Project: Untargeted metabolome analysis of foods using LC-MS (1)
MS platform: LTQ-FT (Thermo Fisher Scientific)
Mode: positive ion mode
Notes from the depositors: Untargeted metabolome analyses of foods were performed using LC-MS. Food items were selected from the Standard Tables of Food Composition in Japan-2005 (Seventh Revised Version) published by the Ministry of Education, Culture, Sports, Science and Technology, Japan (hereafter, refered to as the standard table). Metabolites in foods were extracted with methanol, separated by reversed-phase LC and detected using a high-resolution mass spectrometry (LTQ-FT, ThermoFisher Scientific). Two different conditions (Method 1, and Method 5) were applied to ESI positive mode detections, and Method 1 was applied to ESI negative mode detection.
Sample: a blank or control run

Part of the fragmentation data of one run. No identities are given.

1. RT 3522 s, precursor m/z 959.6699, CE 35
intermediate [5-25%] | 922.9536
dominant [25-100%] | 767.5691; 858.9999; 901.7817; 937.3932

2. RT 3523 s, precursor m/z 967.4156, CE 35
intermediate [5-25%] | 782.6329
dominant [25-100%] | 873.3629; 913.2719; 920.8320; 925.4068

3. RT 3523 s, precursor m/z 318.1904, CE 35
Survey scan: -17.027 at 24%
minor [0-5%] | 147.1791; 169.8077
intermediate [5-25%] | 97.0968; 98.9732; 145.9728; 168.8621; 281.8293; 309.7449
dominant [25-100%] | 300.7141; 301.3346

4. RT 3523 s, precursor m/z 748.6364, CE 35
dominant [25-100%] | 556.5734; 567.8807; 711.7778; 730.1520

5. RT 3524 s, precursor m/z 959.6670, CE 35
dominant [25-100%] | 591.9437; 673.5345; 904.7003; 944.7037

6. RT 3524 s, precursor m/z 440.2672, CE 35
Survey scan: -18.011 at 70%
intermediate [5-25%] | 246.2560; 268.8164; 294.9682; 309.3770; 318.6897; 362.0228; 381.4309; 384.0157; 393.4774; 405.0165; 423.4408
dominant [25-100%] | 296.0383; 422.2605; 432.2969

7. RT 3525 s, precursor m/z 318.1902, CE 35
intermediate [5-25%] | 108.9056; 155.0294; 156.8180; 167.0063; 179.0640; 212.1192; 219.2635; 242.2612; 269.0290; 271.8603; 273.9832; 287.2387; 290.1765
dominant [25-100%] | 301.0172

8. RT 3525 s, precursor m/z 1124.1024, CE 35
intermediate [5-25%] | 850.5155; 1049.2643
dominant [25-100%] | 336.2471; 391.6702; 679.1277; 716.3213

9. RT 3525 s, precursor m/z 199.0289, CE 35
intermediate [5-25%] | 107.0341; 139.0409
dominant [25-100%] | 82.8968; 83.9403; 86.0092; 97.1018; 109.1130; 121.1423; 125.0542; 156.0862; 157.9659; 163.1396; 181.1605; 189.9728

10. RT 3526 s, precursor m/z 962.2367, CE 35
intermediate [5-25%] | 462.9697
dominant [25-100%] | 456.5201; 553.3461; 905.2015

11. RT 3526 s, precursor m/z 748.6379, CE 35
intermediate [5-25%] | 261.2952; 729.2897; 730.9263
dominant [25-100%] | 632.5966; 642.7576; 704.3671

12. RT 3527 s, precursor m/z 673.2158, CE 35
intermediate [5-25%] | 398.8805; 401.3265; 507.4448; 541.5805; 573.7991; 598.0882; 613.3980; 619.1803; 637.1443; 654.5566; 657.1276
dominant [25-100%] | 262.8256; 602.5328; 655.4928

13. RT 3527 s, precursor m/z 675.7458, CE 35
dominant [25-100%] | 309.4829; 527.5391; 647.4183

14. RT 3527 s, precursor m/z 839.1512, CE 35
dominant [25-100%] | 371.6860; 417.9178; 672.6252; 697.2038; 802.3526; 803.3585; 815.8098; 820.6244

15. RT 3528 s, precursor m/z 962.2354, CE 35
intermediate [5-25%] | 918.0385
dominant [25-100%] | 471.9208; 510.8787; 680.0404; 953.4788

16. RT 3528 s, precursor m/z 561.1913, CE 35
intermediate [5-25%] | 297.1068; 385.0886; 403.3680; 412.3885; 433.0857; 478.2247; 488.9051; 492.0240; 525.0090; 552.2037
dominant [25-100%] | 345.1898; 497.4535; 520.4815; 543.1590

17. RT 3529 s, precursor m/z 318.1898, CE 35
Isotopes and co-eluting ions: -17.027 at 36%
minor [0-5%] | 123.0267; 182.9580; 254.7986; 268.2242; 269.3064; 269.9733; 272.3393
intermediate [5-25%] | 97.0404; 98.9333; 223.1908; 287.0220
dominant [25-100%] | 300.8940

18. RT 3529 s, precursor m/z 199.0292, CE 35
intermediate [5-25%] | 81.0508; 83.0342; 84.8715; 136.9856; 139.0487; 152.9548; 156.9870; 163.0461
dominant [25-100%] | 96.9109; 107.0511; 111.0617; 121.0805; 157.9337; 181.0661

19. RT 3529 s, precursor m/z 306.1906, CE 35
intermediate [5-25%] | 109.0616; 120.8504; 159.0381; 191.2274; 229.1993; 235.0625; 252.2225; 271.3235; 274.9796; 280.1996
dominant [25-100%] | 112.9746; 270.7146; 288.2203; 289.3445

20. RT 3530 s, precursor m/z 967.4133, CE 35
intermediate [5-25%] | 842.9894
dominant [25-100%] | 338.5944; 756.7296; 931.0250

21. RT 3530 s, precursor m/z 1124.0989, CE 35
dominant [25-100%] | 626.5646; 1069.5049; 1124.1111

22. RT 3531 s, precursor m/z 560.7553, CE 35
intermediate [5-25%] | 296.0234; 486.1725; 501.1168; 528.8472
dominant [25-100%] | 373.1323; 410.4866; 428.3156; 478.9543; 483.0574; 514.0516; 522.1177; 541.9082; 543.0966; 551.0850

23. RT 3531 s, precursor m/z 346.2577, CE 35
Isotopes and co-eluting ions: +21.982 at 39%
intermediate [5-25%] | 272.1796; 274.2707; 282.8479; 293.0551; 295.1689; 305.0269
dominant [25-100%] | 275.1172; 279.2807; 297.0160; 310.6662; 314.9092; 327.9822; 328.8712; 341.3043

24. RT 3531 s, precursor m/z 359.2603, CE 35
minor [0-5%] | 188.8437; 200.9649; 219.2633; 317.7982
intermediate [5-25%] | 310.1295; 323.1302; 342.0901
dominant [25-100%] | 341.2206

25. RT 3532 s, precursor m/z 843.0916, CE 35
dominant [25-100%] | 256.9709; 604.9528; 606.3294

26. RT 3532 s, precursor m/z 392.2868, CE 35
intermediate [5-25%] | 149.9424; 153.0054; 168.1002; 168.8585; 315.2669; 346.1426; 357.0798; 374.0736; 374.9482
dominant [25-100%] | 148.9987; 260.7110; 278.8653; 280.0637; 343.2257

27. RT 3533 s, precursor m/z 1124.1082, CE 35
intermediate [5-25%] | 860.4064; 991.1254
dominant [25-100%] | 415.4182; 655.2809; 688.3414; 1064.0833; 1105.9475

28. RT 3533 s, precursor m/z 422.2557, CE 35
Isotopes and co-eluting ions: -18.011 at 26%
intermediate [5-25%] | 140.9704; 235.1899; 243.0636; 279.2609; 306.2032; 358.2598; 376.3825
dominant [25-100%] | 337.4018; 386.0686; 387.4143; 391.1903; 404.3427; 405.1707; 417.1349

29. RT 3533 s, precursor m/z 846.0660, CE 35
dominant [25-100%] | 697.8058; 702.1358; 827.3569; 836.5742

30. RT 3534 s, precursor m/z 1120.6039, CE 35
intermediate [5-25%] | 909.3680
dominant [25-100%] | 503.1974; 746.6306; 1006.3777; 1107.7817

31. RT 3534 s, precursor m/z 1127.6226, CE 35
intermediate [5-25%] | 566.5648
dominant [25-100%] | 391.0380; 453.0963; 805.2790

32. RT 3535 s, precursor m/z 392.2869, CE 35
intermediate [5-25%] | 260.1937; 325.3187; 346.2528; 349.3927; 375.4220; 382.7726
dominant [25-100%] | 148.9906; 149.9301; 166.8867; 242.8576; 278.9625; 279.8206; 318.1985; 356.8824

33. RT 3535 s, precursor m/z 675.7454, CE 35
intermediate [5-25%] | 251.1596; 338.9085; 579.2800
dominant [25-100%] | 426.7195; 634.4074

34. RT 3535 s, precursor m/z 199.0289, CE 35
intermediate [5-25%] | 80.8807; 82.8799; 96.9921; 99.0618; 108.9879; 111.0181; 121.0810; 121.9353; 140.9090; 155.0518; 156.8240
dominant [25-100%] | 157.9152; 163.0523; 181.1691

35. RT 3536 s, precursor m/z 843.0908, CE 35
minor [0-5%] | 341.6867
intermediate [5-25%] | 415.7159; 478.7596; 677.9487; 789.7217; 814.3360
dominant [25-100%] | 278.7694; 803.7759; 825.1815; 831.5135

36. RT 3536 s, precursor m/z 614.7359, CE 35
dominant [25-100%] | 415.2231; 556.0152; 568.1406; 573.1093; 574.5456; 596.3862

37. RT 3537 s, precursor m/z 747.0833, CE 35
dominant [25-100%] | 344.3307; 454.4200; 728.8386; 729.4808; 730.5260

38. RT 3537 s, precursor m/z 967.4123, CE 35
dominant [25-100%] | 735.2332; 808.5188; 853.9437

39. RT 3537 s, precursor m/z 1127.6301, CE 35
dominant [25-100%] | 666.6562; 1109.5022

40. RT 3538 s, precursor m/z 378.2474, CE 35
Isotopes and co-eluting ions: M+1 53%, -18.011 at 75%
intermediate [5-25%] | 252.9835; 259.1223; 279.2212; 329.1163
dominant [25-100%] | 122.9582; 147.0921; 216.8402; 288.9187; 302.7010; 334.9971; 337.0272; 342.8684; 360.2302; 361.2481

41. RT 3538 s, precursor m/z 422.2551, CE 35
intermediate [5-25%] | 229.0627; 239.2932; 281.0884; 295.1714; 337.3072; 369.1496; 380.2456; 386.3120; 387.0654
dominant [25-100%] | 147.0563; 391.0977; 404.1374; 405.2072; 413.2161

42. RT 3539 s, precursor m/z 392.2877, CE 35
intermediate [5-25%] | 121.0305; 134.0792; 215.1800; 341.3411; 374.2988
dominant [25-100%] | 148.9538; 149.9506; 166.9156; 261.1334; 279.0818; 280.1185; 329.0917; 357.1202; 375.1942

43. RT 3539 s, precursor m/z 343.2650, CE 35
intermediate [5-25%] | 229.2378; 255.0458
dominant [25-100%] | 325.2772

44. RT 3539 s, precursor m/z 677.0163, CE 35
intermediate [5-25%] | 269.8777; 489.0136; 507.0310; 641.1857; 648.7054; 659.2062
dominant [25-100%] | 411.6990; 561.5418; 630.2273; 657.9792

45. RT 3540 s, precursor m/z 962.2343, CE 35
intermediate [5-25%] | 308.2249; 544.1656; 909.2917
dominant [25-100%] | 795.0118; 845.0237; 875.8808; 923.7275; 934.7512; 938.5639; 942.1766

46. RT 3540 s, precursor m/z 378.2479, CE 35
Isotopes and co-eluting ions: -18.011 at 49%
intermediate [5-25%] | 122.9731; 161.0381; 183.0598; 202.9493; 219.1318; 266.0674; 273.9959; 332.3060
dominant [25-100%] | 212.0597; 289.2914; 329.2267; 342.8582; 360.3607; 361.2417

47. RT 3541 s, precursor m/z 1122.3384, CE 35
intermediate [5-25%] | 471.0284; 530.2774; 664.1461; 666.9796; 767.2524; 778.9518; 870.9730; 877.6853; 878.8588; 969.9583; 991.1482
dominant [25-100%] | 778.0197; 890.0441; 990.0979

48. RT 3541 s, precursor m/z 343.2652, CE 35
minor [0-5%] | 254.1994; 257.8931
intermediate [5-25%] | 263.1117; 290.0332; 291.0594; 311.2143; 314.0252
dominant [25-100%] | 325.1227

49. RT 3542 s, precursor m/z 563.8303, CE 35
dominant [25-100%] | 235.2177; 355.1527; 388.9645; 401.2905; 426.8331; 463.0461; 491.5037; 497.1783; 518.8714; 528.7501; 534.9600; 545.3550; 546.1873; 554.7465

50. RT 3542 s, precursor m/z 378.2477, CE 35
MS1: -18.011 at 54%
intermediate [5-25%] | 268.8717; 289.0540; 297.9193; 315.1617; 318.9160; 327.2570; 347.0415
dominant [25-100%] | 145.0182; 179.1092; 225.1135; 311.0343; 342.9096; 360.2961; 361.0645

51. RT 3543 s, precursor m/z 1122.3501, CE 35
intermediate [5-25%] | 586.5400; 787.2084
dominant [25-100%] | 791.4749; 878.2924; 890.0421; 990.1438; 990.9731

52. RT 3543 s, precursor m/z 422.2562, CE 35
dominant [25-100%] | 143.1755; 239.0307; 245.0107; 337.2767; 351.2059; 352.7568; 362.2620; 372.6691; 381.3683; 387.0919; 391.0368; 404.1454; 405.0890; 415.8749

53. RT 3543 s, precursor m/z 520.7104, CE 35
intermediate [5-25%] | 422.0533; 459.1024; 483.6688; 486.3619
dominant [25-100%] | 450.6931; 502.0861; 502.9886; 506.1590

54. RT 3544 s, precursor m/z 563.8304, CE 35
intermediate [5-25%] | 489.2700
dominant [25-100%] | 418.0200; 448.1572; 482.0422; 505.2271; 506.7407; 545.2408; 546.4644

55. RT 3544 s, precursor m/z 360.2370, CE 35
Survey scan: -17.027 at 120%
intermediate [5-25%] | 175.0931; 249.2315; 255.1434; 271.1785; 289.3605; 297.0916; 303.9096; 310.8363; 313.9747; 318.9564
dominant [25-100%] | 324.1843; 324.9755; 342.0847; 343.0972

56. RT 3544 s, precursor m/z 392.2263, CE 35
intermediate [5-25%] | 150.1128; 156.9812; 279.9183; 312.0309; 340.3893; 343.1752; 357.3764; 361.3620; 382.7759
dominant [25-100%] | 126.9548; 149.1312; 279.0676; 356.6653; 374.2715

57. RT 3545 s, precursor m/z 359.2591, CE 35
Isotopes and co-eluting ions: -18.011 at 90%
minor [0-5%] | 317.9465; 325.0221
intermediate [5-25%] | 136.8986; 221.1485; 251.2704; 254.8733; 310.1673; 323.2724
dominant [25-100%] | 341.2429

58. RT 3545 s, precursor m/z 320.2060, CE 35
intermediate [5-25%] | 113.0187; 153.9937; 193.1479; 200.8383; 230.8307; 243.1875; 253.2900
dominant [25-100%] | 235.2445; 256.9219; 271.2268; 284.0972; 284.8592; 302.2854; 302.9809

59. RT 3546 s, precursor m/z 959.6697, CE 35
dominant [25-100%] | 475.2160; 890.0443; 915.3676; 923.8209; 940.8536; 949.1072

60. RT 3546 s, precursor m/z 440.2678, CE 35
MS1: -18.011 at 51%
intermediate [5-25%] | 179.1482; 194.9125; 202.8327; 303.7049; 328.1750; 352.2058; 356.3147; 399.4814; 409.4325; 421.3965
dominant [25-100%] | 363.3681; 405.1577; 422.2206; 423.2570

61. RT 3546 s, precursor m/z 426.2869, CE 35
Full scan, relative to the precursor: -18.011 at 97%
intermediate [5-25%] | 107.0924; 139.1641; 201.9258
dominant [25-100%] | 366.4036

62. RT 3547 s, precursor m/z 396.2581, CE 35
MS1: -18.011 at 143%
intermediate [5-25%] | 151.0248; 351.2398; 354.9441
dominant [25-100%] | 361.3559; 378.2081; 379.1287; 380.3321

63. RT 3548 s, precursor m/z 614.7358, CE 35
intermediate [5-25%] | 454.3417; 573.6063; 578.6504
dominant [25-100%] | 325.0470; 574.8212; 588.2908; 597.3036

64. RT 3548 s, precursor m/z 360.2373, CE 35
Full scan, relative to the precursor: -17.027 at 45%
intermediate [5-25%] | 179.2261; 195.1958; 205.0674; 263.0489; 275.2551; 293.2375; 318.7034; 337.3722
dominant [25-100%] | 289.3200; 311.0980; 324.6718; 325.3038; 342.3155; 343.1641

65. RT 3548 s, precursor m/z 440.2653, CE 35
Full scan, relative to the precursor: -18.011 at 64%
dominant [25-100%] | 132.8840; 185.1494; 189.0115; 267.1304; 404.0083; 405.0053; 421.4070; 422.2485; 423.1693

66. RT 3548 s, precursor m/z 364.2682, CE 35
intermediate [5-25%] | 155.1012; 180.8022; 300.0676; 301.3288; 323.2264
dominant [25-100%] | 329.1069; 333.2968

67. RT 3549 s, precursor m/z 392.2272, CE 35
intermediate [5-25%] | 165.9195; 168.0565; 259.1642; 329.1819; 343.0374; 361.4202; 383.0951
dominant [25-100%] | 149.0078; 150.0653; 167.1570; 280.1329; 356.9440; 374.3721; 375.1562

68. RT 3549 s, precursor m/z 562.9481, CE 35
intermediate [5-25%] | 191.8841; 460.8877
dominant [25-100%] | 281.3127; 406.1479; 443.9301; 459.3907; 465.8914; 469.3690; 489.1650; 526.5747; 544.3318; 545.1142; 550.4371; 552.8032

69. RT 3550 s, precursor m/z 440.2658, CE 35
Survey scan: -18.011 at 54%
intermediate [5-25%] | 373.2263
dominant [25-100%] | 195.0629; 209.1932; 235.0619; 286.7036; 291.2917; 340.4214; 347.3810; 364.0281; 379.3780; 386.9081; 421.7237; 422.3398; 423.2050

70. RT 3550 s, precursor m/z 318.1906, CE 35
minor [0-5%] | 134.1294; 232.9434; 251.1268; 269.1033; 295.8009
intermediate [5-25%] | 151.9145; 154.8490; 182.9560; 283.0406
dominant [25-100%] | 300.8817

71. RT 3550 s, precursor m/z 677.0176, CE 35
intermediate [5-25%] | 591.9623; 635.7999; 638.5391
dominant [25-100%] | 294.1676; 388.7903; 561.0219; 606.9534; 631.2386; 641.2186; 658.3989; 666.7932; 672.0315

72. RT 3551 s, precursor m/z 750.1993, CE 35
intermediate [5-25%] | 500.8616
dominant [25-100%] | 286.3160; 336.0038; 413.3948

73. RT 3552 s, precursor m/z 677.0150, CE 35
dominant [25-100%] | 604.6293; 635.7034

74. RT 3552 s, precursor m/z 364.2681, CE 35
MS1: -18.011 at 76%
intermediate [5-25%] | 113.0725; 116.8606; 137.0465; 145.0825; 152.0477; 256.3109; 315.2977
dominant [25-100%] | 283.2236; 306.1348; 328.1722; 332.8270; 346.1406; 347.2243; 348.1725

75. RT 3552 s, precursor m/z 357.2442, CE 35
minor [0-5%] | 351.0215
intermediate [5-25%] | 315.9447; 321.3100
dominant [25-100%] | 339.2169

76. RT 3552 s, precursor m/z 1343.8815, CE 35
dominant [25-100%] | 1300.5184

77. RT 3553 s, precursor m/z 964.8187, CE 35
intermediate [5-25%] | 912.6039
dominant [25-100%] | 439.3370; 717.6336; 919.4045; 964.8104

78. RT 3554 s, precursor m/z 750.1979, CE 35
intermediate [5-25%] | 427.9189; 669.5361; 681.0701; 718.8780; 732.8810
dominant [25-100%] | 241.2606; 600.2591; 690.2971; 699.6288; 731.3669; 741.8818; 746.6424

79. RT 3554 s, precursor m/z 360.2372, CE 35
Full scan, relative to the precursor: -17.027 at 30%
intermediate [5-25%] | 160.9323; 192.9950; 197.1353; 241.2137; 262.9480; 263.8534; 278.9045
dominant [25-100%] | 237.1614; 271.2903; 289.2734; 310.9133; 324.9335; 342.1917; 343.0199

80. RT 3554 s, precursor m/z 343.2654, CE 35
minor [0-5%] | 219.8011; 257.1096; 302.0475
dominant [25-100%] | 325.2934

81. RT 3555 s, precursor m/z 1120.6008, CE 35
intermediate [5-25%] | 364.1756; 1069.5316
dominant [25-100%] | 751.3405; 777.9048; 816.9630; 1067.0549

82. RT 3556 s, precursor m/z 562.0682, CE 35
intermediate [5-25%] | 315.1101; 529.4540; 532.8297
dominant [25-100%] | 198.9315; 309.0815; 422.9609; 442.4149; 525.7551; 542.9911; 543.6902

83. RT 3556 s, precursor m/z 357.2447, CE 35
intermediate [5-25%] | 315.9311; 321.0615
dominant [25-100%] | 339.3454

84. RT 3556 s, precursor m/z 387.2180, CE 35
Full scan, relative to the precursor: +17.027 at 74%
minor [0-5%] | 222.1582; 251.1835; 309.1393; 342.2036; 343.1500; 356.1984
intermediate [5-25%] | 143.8655; 229.0933; 341.3463; 351.2501; 359.2031; 366.0998; 370.1715
dominant [25-100%] | 369.2459

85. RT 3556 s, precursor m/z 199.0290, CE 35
intermediate [5-25%] | 97.9669; 106.8682; 110.9927; 120.9768; 125.0460; 135.0625; 152.9077; 155.9819
dominant [25-100%] | 82.9417; 96.9777; 139.0834; 157.8245; 163.0990; 181.1476

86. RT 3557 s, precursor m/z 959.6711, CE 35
dominant [25-100%] | 914.0477; 941.5745

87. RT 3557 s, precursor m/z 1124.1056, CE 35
intermediate [5-25%] | 475.0770; 1053.7944
dominant [25-100%] | 553.4639; 566.2993; 777.8297; 803.4953; 880.4215; 881.4558; 988.0861; 992.1223; 1100.8511

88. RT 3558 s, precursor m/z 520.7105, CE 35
dominant [25-100%] | 383.2493; 477.1198; 484.0462; 502.5699; 503.4069

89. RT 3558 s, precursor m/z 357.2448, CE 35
minor [0-5%] | 263.3259; 336.9687
intermediate [5-25%] | 321.3072
dominant [25-100%] | 339.1893

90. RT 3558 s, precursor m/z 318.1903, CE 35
intermediate [5-25%] | 111.0223; 156.9850; 185.1023; 228.8647; 237.1870; 241.1883; 242.0232; 272.0867; 281.0632; 283.3039; 287.1405
dominant [25-100%] | 262.3181; 300.2490; 301.1125

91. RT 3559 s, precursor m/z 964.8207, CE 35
dominant [25-100%] | 706.9470; 827.0085; 862.5855; 911.5292; 927.8344; 947.4409
